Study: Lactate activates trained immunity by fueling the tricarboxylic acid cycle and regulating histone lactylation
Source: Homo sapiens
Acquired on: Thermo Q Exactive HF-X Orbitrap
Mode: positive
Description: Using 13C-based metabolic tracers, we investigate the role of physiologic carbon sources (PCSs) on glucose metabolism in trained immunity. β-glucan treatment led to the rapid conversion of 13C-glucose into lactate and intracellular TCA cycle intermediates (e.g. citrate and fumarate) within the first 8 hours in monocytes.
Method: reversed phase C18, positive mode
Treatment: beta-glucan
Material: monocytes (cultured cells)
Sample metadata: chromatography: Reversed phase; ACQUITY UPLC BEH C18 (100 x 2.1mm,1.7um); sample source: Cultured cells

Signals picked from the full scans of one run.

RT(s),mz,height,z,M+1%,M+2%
135,183.1129,3.2e4,-,-,-
135,172.9726,1.7e4,-,-,-
137,271.0921,1.1e5,1,14,-
137,231.9663,2.6e4,-,-,-
137,247.1286,2.3e4,-,-,-
138,239.1059,1.0e5,1,8,-
138,189.1234,5.9e4,-,-,-
138,152.0819,1.8e4,-,-,-
138,318.1655,1.8e4,-,-,-
140,169.0496,5.9e4,-,-,-
140,227.1026,3.8e4,-,-,-
140,188.9923,1.7e4,-,-,-
141,360.0249,5.8e4,2,30,-
142,212.1030,1.4e5,1,10,-
142,384.0889,3.9e4,-,-,-
142,297.1077,2.7e4,-,-,-
142,294.1809,1.9e4,-,-,-
143,257.0694,2.4e4,-,-,-
143,398.0681,1.8e4,-,-,-
143,246.5643,2.2e4,-,-,-
144,200.0918,4.5e4,-,-,-
144,270.1445,2.5e4,-,-,-
145,269.1146,2.3e4,-,-,-
146,332.1811,2.2e4,-,-,-
146,325.0559,4.2e4,2,20,-
146,191.1470,3.2e4,-,-,-
147,188.1282,1.0e5,1,9,-
147,307.0644,2.8e4,-,-,-
147,330.1403,2.6e4,-,-,-
147,170.0924,2.4e4,-,-,-
147,233.1131,1.6e4,-,-,-
148,327.0589,1.7e4,-,-,-
149,271.1397,3.0e4,-,-,-
149,209.0921,1.3e5,1,12,-
149,192.0656,3.3e4,-,-,-
149,155.0339,3.2e4,-,-,-
149,200.1030,2.3e4,-,-,-
150,167.0703,2.6e4,-,-,-
151,310.1281,1.3e5,1,15,-
151,257.6526,2.8e4,-,-,-
